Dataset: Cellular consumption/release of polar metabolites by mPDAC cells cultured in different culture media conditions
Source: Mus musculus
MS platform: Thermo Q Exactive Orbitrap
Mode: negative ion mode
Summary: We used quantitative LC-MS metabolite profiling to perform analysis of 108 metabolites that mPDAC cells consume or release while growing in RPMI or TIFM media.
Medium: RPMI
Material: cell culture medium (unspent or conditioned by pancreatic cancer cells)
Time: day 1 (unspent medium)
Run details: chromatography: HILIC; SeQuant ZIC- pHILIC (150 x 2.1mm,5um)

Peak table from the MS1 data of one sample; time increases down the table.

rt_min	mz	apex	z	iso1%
7.09	158.062	1.8e4	-	-
7.11	86.000	2.5e4	-	-
7.11	292.202	2.5e4	-	-
7.11	462.974	2.1e4	-	-
7.13	274.882	5.7e4	-	-
7.13	523.385	2.2e4	-	-
7.13	195.028	2.1e4	-	-
7.13	138.371	1.9e4	-	-
7.13	206.211	1.8e4	-	-
7.15	160.028	1.8e5	-	-
7.15	135.057	1.5e5	-	-
7.15	232.979	6.4e4	-	-
7.15	668.589	2.8e4	-	-
7.15	217.036	2.6e4	-	-
7.15	261.019	2.6e4	-	-
7.15	98.813	2.6e4	-	-
7.15	190.011	2.4e4	-	-
7.15	167.022	2.4e4	-	-
7.15	128.692	2.2e4	-	-
7.15	137.977	2.1e4	-	-
7.15	92.471	1.8e4	-	-
7.15	157.052	1.8e4	-	-
7.17	133.048	1.9e5	-	-
7.17	128.042	1.2e5	-	-
7.17	138.989	8.2e4	-	-
7.17	224.025	7.7e4	-	-
7.17	229.042	7.2e4	-	-
7.17	155.035	6.9e4	-	-
7.17	128.016	5.3e4	-	-
7.17	159.543	4.9e4	-	-
7.17	133.031	3.9e4	-	-
7.17	128.058	3.8e4	-	-
7.17	212.019	3.7e4	-	-
7.17	137.992	3.5e4	-	-
7.17	662.404	2.9e4	-	-
7.17	122.976	2.7e4	-	-
7.17	159.601	2.5e4	-	-
7.17	386.994	2.1e4	-	-
7.17	340.993	2.0e4	-	-
7.17	159.067	1.9e4	-	-
7.17	97.521	1.9e4	-	-
7.17	88.799	1.9e4	-	-
7.17	360.119	1.8e4	-	-
7.19	228.971	4.9e4	-	-
7.19	423.933	2.8e4	-	-
7.19	131.011	2.6e4	-	-
7.19	159.485	2.5e4	-	-
7.19	115.972	2.3e4	-	-
7.19	250.850	2.2e4	-	-
7.19	155.011	2.1e4	-	-
7.19	223.023	2.1e4	-	-
7.19	98.811	2.0e4	-	-
7.19	384.521	2.0e4	-	-
7.19	98.784	1.9e4	-	-
7.19	136.086	1.9e4	-	-
7.19	586.766	1.8e4	-	-
7.21	379.981	2.0e5	1	18
7.21	297.000	1.1e5	-	-
7.21	227.962	9.2e4	-	-
7.21	150.018	8.4e4	-	-
7.21	284.079	6.3e4	-	-
7.21	201.041	5.0e4	-	-
7.21	123.298	4.8e4	-	-
7.21	142.984	4.2e4	-	-
7.21	361.970	3.3e4	-	-
7.21	289.096	3.0e4	-	-
7.21	218.006	2.9e4	-	-
7.21	242.963	2.8e4	-	-
7.21	211.733	2.1e4	-	-
7.21	224.287	1.9e4	-	-
7.21	119.312	1.9e4	-	-
7.21	457.958	1.9e4	-	-
7.23	267.113	2.0e5	-	-
7.23	304.000	1.5e5	-	-
7.23	309.016	1.2e5	-	-
7.23	129.033	9.6e4	-	-
7.23	201.115	8.5e4	-	-
7.23	116.072	8.1e4	-	-
7.23	134.050	7.5e4	-	-
7.23	306.016	6.5e4	-	-
7.23	279.062	6.4e4	-	-
7.23	662.390	2.7e4	-	-
7.23	411.494	2.1e4	-	-
7.23	245.160	2.0e4	-	-
7.23	114.578	1.9e4	-	-
7.23	162.539	1.8e4	-	-
7.25	79.031	4.8e4	-	-
7.25	668.102	3.9e4	-	-
7.25	865.162	3.4e4	-	-
7.25	255.983	2.8e4	-	-
7.25	667.599	2.8e4	-	-
7.25	118.817	2.4e4	-	-
7.25	188.466	2.4e4	-	-
7.25	121.030	2.3e4	-	-
7.25	74.219	2.2e4	-	-
7.25	99.926	2.1e4	-	-
7.25	115.942	2.1e4	-	-
7.25	115.979	2.1e4	-	-
7.25	294.403	2.0e4	-	-
7.25	463.900	2.0e4	-	-
